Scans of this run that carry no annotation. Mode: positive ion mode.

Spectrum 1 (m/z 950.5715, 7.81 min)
570.2744 45
526.3119 47
508.2970 15
483.2486 20
421.2662 16
342.3087 24
341.3014 100
260.0580 15
106.0537 23
88.0443 14

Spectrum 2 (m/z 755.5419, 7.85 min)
403.2706 3
402.2664 22
401.2646 100
378.2682 10
377.2639 32
184.0746 18

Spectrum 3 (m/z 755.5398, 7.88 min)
403.2722 3
402.2674 22
401.2640 100
378.2672 5
377.2642 31
184.0754 33

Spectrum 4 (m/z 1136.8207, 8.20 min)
811.6075 8
810.5988 30
809.5780 55
808.5781 100
807.5620 9
806.5698 17
804.5693 8
751.5196 5
749.5043 9
373.2007 5

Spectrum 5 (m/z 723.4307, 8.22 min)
395.2949 15
394.2889 36
375.2079 4
374.2096 28
373.2102 100
259.2377 3
213.0857 3
184.0730 31
179.0709 4
129.9964 3

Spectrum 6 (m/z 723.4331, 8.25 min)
395.3148 3
394.2889 21
375.2175 5
374.2162 22
373.2094 100
184.0752 34
135.1227 4

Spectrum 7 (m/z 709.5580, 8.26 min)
381.2860 5
380.2837 20
379.2803 87
355.2729 3
354.2663 21
353.2646 100
351.2286 6
184.0727 4

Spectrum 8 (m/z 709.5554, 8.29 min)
380.2847 19
379.2802 81
355.2697 3
354.2687 19
353.2643 100
351.2257 6
349.2102 4

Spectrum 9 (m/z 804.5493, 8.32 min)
804.5455 50
749.5029 47
747.4894 24
746.4760 22
625.5134 58
623.4996 30
621.4875 49
416.3107 43
184.0754 57
146.9844 100

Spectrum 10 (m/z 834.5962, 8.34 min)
834.5903 58
832.5700 37
775.5186 35
773.5162 16
651.5258 50
650.5239 18
649.5034 26
450.3000 13
184.0740 94
146.9828 100

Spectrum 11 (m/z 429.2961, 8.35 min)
169.0277 4
166.0902 22
149.0638 10
121.0842 5
120.0849 100
113.0083 6
103.0581 4

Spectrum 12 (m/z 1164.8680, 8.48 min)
835.6271 6
811.5959 7
810.6043 8
809.5812 41
808.5842 100
807.5688 8
806.5598 11
750.4966 5
251.1369 6
202.1185 5

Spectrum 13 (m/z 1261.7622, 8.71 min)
367.1390 11
366.1370 100
204.0902 11
186.0804 3

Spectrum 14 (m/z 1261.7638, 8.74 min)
367.1421 15
366.1373 100
366.0935 4
205.0920 5
204.0876 16
186.0766 5

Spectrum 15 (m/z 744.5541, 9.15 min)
606.5427 9
605.5422 14
604.5438 11
603.5316 14
270.9752 8
263.2376 6
184.0735 100
181.0914 5
146.9864 5
135.0040 7

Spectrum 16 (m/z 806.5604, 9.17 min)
750.5081 5
749.5100 9
747.5029 4
626.5198 8
625.5167 8
184.0744 100
146.9843 26
133.0862 6
104.1132 7
86.0993 5

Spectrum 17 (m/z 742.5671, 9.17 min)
605.5356 10
603.5300 24
268.9117 7
244.9780 8
206.1519 7
184.0762 100
177.0445 7
161.1192 10
111.1183 16
95.0917 9

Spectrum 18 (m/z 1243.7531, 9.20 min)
856.5974 4
809.5729 4
808.5825 4
786.6202 5
367.1455 14
366.1380 100
270.9773 5
204.0883 30
186.0787 6
104.1154 6

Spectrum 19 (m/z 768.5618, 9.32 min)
627.5209 10
587.4893 9
497.2723 6
379.2831 6
341.3072 11
314.9998 11
244.9746 7
184.0733 100
164.0127 12
120.9694 7

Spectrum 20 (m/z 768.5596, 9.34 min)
768.5629 7
629.5563 7
627.5287 9
341.2859 8
226.9479 13
204.1950 7
185.0770 16
184.0736 100
146.9873 9
123.1195 6

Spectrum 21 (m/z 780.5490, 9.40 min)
780.5480 60
723.4877 24
722.4776 14
721.4721 40
599.4954 22
598.4836 16
597.4830 46
575.5030 17
184.0737 30
146.9838 100

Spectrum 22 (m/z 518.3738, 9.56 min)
474.3097 7
473.3145 15
418.2613 10
417.2523 30
363.1971 7
362.1933 23
361.1916 100
305.1270 50
249.0670 10
135.0061 8

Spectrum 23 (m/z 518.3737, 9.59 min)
473.3265 10
418.2640 25
417.2565 24
362.2013 31
361.1909 100
306.1237 6
305.1275 39
249.0685 8
184.0826 7
135.0069 12

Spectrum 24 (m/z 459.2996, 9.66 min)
348.1874 6
347.1728 37
292.1169 8
291.1154 84
253.0367 4
236.0566 14
235.0517 100
159.0198 5
147.1152 6
101.0450 4

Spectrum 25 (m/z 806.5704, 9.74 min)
806.5662 5
751.5211 4
749.5052 17
627.5290 7
625.5136 15
603.5291 5
208.0078 5
184.0741 100
177.1158 6
146.9828 34

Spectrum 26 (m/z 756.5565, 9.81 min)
756.5579 43
185.0789 7
184.0741 100

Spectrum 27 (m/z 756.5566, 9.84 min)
756.5576 78
185.0797 5
184.0741 100
146.9828 3

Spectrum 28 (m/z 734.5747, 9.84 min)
573.5241 14
572.5274 28
555.5134 29
554.5145 70
536.4977 19
300.2887 22
283.2800 13
282.2806 41
264.2683 20
184.0755 100

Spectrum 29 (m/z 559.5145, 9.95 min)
559.5141 100
557.4327 7
284.8197 6
221.1097 9
175.0360 12
158.9634 9
139.0807 12
135.0028 14
123.0840 7
123.0384 6

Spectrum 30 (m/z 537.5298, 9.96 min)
313.0738 7
311.3060 7
300.3043 12
283.2814 26
282.2783 100
281.2879 15
200.9538 16
174.0639 8
156.9480 7
123.0494 10

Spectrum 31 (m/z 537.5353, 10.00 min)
349.1963 6
299.3018 13
283.2773 19
282.2782 100
281.2944 9
256.2587 6
223.0920 5
200.9536 7
161.0220 5
123.0463 6

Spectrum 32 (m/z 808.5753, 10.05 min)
808.5812 9
749.5076 6
740.5621 12
626.5120 4
625.5148 8
200.9464 4
185.0732 4
184.0737 100
146.9818 11
124.9982 4

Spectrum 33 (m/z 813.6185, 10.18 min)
813.6304 7
811.5793 9
810.6036 22
809.5828 6
542.9316 7
336.9269 7
270.9696 9
242.9223 6
185.0765 6
184.0748 100

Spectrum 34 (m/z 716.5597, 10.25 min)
698.5477 8
519.4997 15
518.4839 21
506.4911 12
282.2808 9
272.2607 9
265.2718 21
264.2686 100
252.2709 15
135.0032 11

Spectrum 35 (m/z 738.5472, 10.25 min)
738.5531 100
463.0163 3
443.0080 3
438.2078 3
397.1873 3
270.9837 3
184.0734 5
158.9649 4
135.0059 7
121.1043 3

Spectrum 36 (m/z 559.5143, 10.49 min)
559.5138 100
301.1541 5
262.2503 7
218.9196 8
162.0989 5
162.0527 5
158.9704 9
135.0045 7
123.0444 7
90.9811 5

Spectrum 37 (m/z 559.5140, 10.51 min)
559.5137 100
262.2512 11
219.0234 4
158.9653 7
153.0931 4
142.1015 4
135.0044 10
123.0406 6
97.0714 6
90.9817 5

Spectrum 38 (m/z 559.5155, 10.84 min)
559.5164 100
557.4825 8
349.1986 6
295.1765 6
288.0186 6
239.0969 6
226.9533 11
216.9228 9
135.0075 15
90.9801 9

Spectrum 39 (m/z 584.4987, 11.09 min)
584.4960 100
481.2042 6
479.2607 5
311.1718 6
226.9446 6
198.0718 6
175.0300 7
135.0216 5
109.1161 5
97.0698 6

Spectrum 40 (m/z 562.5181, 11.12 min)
560.5178 5
559.5131 13
283.2785 12
282.2747 13
265.2726 13
264.2657 100
252.2652 9
191.0308 5
176.0675 5
135.0054 7

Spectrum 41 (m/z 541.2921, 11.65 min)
539.2891 16
270.9787 36
256.2649 21
237.1086 20
226.9528 17
200.9541 21
181.0842 26
179.0701 16
135.0054 100
123.0443 22

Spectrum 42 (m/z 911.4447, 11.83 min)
909.6573 6
878.8012 5
699.2534 6
641.5218 5
640.5279 6
518.2388 5
294.9430 30
226.9572 100
164.9250 6
158.9694 13

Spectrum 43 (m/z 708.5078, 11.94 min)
664.5198 25
663.5129 68
640.5502 9
639.5601 25
608.4333 30
607.4462 75
552.3902 22
551.3771 100
495.3191 33
439.2412 17

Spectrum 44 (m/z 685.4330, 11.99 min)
553.3990 100

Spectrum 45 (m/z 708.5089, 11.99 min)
665.5408 7
664.5405 25
663.5360 65
608.4651 29
607.4657 100
553.4066 7
552.3973 27
551.3963 87
496.3286 14
495.3231 53

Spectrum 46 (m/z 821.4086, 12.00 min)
687.5134 12
686.5252 38
685.5220 100
461.1826 4
283.0892 6
271.0298 5
161.0504 4
155.0779 5
130.9926 5
123.0678 6

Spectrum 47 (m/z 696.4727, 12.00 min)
562.5859 15
561.5741 38
560.5731 100
351.1535 6
340.1848 5
335.1816 5
311.3358 5
288.9758 7
211.1196 5
159.0629 6

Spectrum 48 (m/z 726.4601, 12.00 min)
687.5262 10
686.5244 45
685.5203 100

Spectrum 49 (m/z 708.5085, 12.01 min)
665.5506 10
664.5507 38
663.5466 77
608.4786 39
607.4742 100
552.4081 31
551.4045 100
496.3379 16
495.3352 67
439.2644 8

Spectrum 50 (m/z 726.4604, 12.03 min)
687.5361 12
686.5334 47
685.5300 100

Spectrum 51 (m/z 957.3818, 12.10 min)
685.5626 7
297.2178 10
296.2115 11
295.2055 100
295.1655 7
294.9893 10
293.2263 26
293.1876 17
265.1631 7
226.9976 39

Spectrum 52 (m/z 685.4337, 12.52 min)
616.7010 23
615.6936 100
467.3830 15
311.2416 20
307.3294 15
263.2429 16
259.1712 20
247.2141 23
215.0974 16
181.1436 42

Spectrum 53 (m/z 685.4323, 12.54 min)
683.8528 42
616.7522 33
616.6895 46
615.6870 100
296.2214 29
237.1839 42
211.1330 36
195.1656 35
178.1575 37
135.0472 40

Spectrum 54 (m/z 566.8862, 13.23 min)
497.2638 12
465.2570 6
368.9003 6
362.9216 12
226.9491 100
212.9870 6
179.1133 6
158.9660 64
95.0906 6
90.9839 14

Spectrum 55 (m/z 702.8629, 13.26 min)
362.9234 10
294.9405 7
227.9562 9
226.9519 100
158.9661 16
90.9815 4

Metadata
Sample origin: Mus musculus
Acquired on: maXis 4G
Treatment: glycocholic acid gavage
Material: duodenum
Extract: methanol-water (7:3)
Data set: Bile acids gavage experiment
